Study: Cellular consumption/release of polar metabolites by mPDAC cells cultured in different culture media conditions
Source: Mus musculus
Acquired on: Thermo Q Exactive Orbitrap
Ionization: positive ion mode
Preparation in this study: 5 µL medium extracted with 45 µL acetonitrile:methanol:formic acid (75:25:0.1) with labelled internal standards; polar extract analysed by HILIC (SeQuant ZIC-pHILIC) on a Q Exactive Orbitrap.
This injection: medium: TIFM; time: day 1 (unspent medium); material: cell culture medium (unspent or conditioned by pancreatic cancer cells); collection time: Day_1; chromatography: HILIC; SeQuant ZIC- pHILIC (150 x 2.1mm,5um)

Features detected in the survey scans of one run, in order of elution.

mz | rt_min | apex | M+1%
280.155 | 3.69 | 3.8e4 | -
281.150 | 3.71 | 9.7e5 | 18
232.155 | 3.71 | 8.5e4 | -
260.128 | 3.71 | 5.9e4 | -
394.290 | 3.71 | 4.9e4 | -
144.928 | 3.71 | 4.9e4 | -
212.106 | 3.71 | 4.3e4 | -
634.453 | 3.71 | 4.1e4 | -
174.125 | 3.73 | 4.6e4 | -
213.114 | 3.73 | 4.4e4 | -
181.140 | 3.73 | 4.0e4 | -
270.316 | 3.73 | 3.8e4 | -
188.129 | 3.75 | 2.2e5 | -
205.065 | 3.75 | 2.1e5 | -
322.911 | 3.75 | 7.1e4 | -
190.119 | 3.75 | 5.1e4 | -
147.077 | 3.77 | 7.7e4 | -
210.081 | 3.77 | 5.4e4 | -
171.121 | 3.77 | 4.5e4 | -
156.098 | 3.77 | 3.8e4 | -
146.102 | 3.79 | 1.9e5 | -
270.155 | 3.79 | 1.4e5 | -
253.129 | 3.79 | 8.1e4 | -
131.016 | 3.79 | 6.7e4 | -
155.091 | 3.79 | 4.5e4 | -
255.134 | 3.79 | 4.1e4 | -
170.118 | 3.81 | 1.3e5 | -
151.053 | 3.81 | 7.0e4 | -
159.501 | 3.81 | 5.2e4 | -
262.144 | 3.83 | 1.2e5 | -
144.102 | 3.83 | 6.8e4 | -
147.094 | 3.83 | 5.3e4 | -
188.092 | 3.83 | 4.6e4 | -
207.107 | 3.87 | 1.4e5 | -
522.873 | 3.87 | 4.9e4 | -
282.192 | 3.89 | 1.9e5 | 12
252.110 | 3.89 | 1.8e5 | -
176.038 | 3.91 | 1.4e5 | -
187.112 | 3.91 | 1.0e5 | -
224.134 | 3.91 | 4.6e4 | -
212.170 | 3.91 | 4.5e4 | -
133.107 | 3.95 | 9.9e4 | -
159.086 | 3.95 | 6.9e4 | -
190.071 | 3.95 | 6.4e4 | -
226.076 | 3.95 | 5.2e4 | -
180.124 | 3.99 | 1.5e5 | -
244.168 | 3.99 | 1.4e5 | -
380.088 | 4.02 | 8.9e4 | -
147.086 | 4.04 | 7.6e4 | -
239.150 | 4.04 | 4.6e4 | -
152.071 | 4.08 | 4.2e5 | 10
290.117 | 4.08 | 2.5e5 | -
247.075 | 4.08 | 1.3e5 | -
245.068 | 4.08 | 1.2e5 | -
134.060 | 4.08 | 7.6e4 | -
221.142 | 4.08 | 6.9e4 | -
325.228 | 4.08 | 4.8e4 | -
89.079 | 4.08 | 4.7e4 | -
274.056 | 4.08 | 4.4e4 | -
388.255 | 4.08 | 3.8e4 | -
160.097 | 4.10 | 2.5e5 | -
194.104 | 4.10 | 8.2e4 | -
233.093 | 4.10 | 6.4e4 | -
140.048 | 4.12 | 4.1e4 | -
278.154 | 4.12 | 3.9e4 | -
132.102 | 4.14 | 1.3e5 | -
192.135 | 4.14 | 7.5e4 | -
104.074 | 4.14 | 4.8e4 | -
121.040 | 4.16 | 8.2e5 | 7
128.082 | 4.16 | 8.1e4 | -
195.077 | 4.16 | 5.6e4 | -
318.196 | 4.16 | 3.8e4 | -
205.091 | 4.18 | 8.3e4 | -
163.090 | 4.18 | 7.7e4 | -
269.139 | 4.18 | 4.5e4 | -
119.072 | 4.20 | 1.3e5 | -
240.192 | 4.20 | 8.2e4 | -
168.066 | 4.20 | 6.4e4 | -
258.147 | 4.20 | 5.9e4 | -
240.136 | 4.20 | 5.3e4 | -
200.238 | 4.22 | 6.3e4 | -
165.105 | 4.24 | 1.9e5 | -
176.093 | 4.26 | 9.0e4 | -
298.129 | 4.26 | 5.5e4 | -
238.200 | 4.26 | 5.5e4 | -
74.097 | 4.28 | 9.7e5 | -
158.082 | 4.28 | 6.6e4 | -
212.105 | 4.30 | 5.4e4 | -
217.098 | 4.30 | 4.7e4 | -
124.040 | 4.32 | 7.7e4 | -
168.150 | 4.32 | 7.6e4 | -
133.064 | 4.32 | 3.9e4 | -
424.030 | 4.32 | 3.8e4 | -
278.212 | 4.32 | 3.7e4 | -
245.125 | 4.34 | 1.1e5 | -
216.067 | 4.34 | 9.8e4 | -
216.160 | 4.34 | 9.3e4 | -
212.085 | 4.34 | 8.4e4 | -
195.116 | 4.34 | 6.6e4 | -
198.026 | 4.34 | 5.2e4 | -
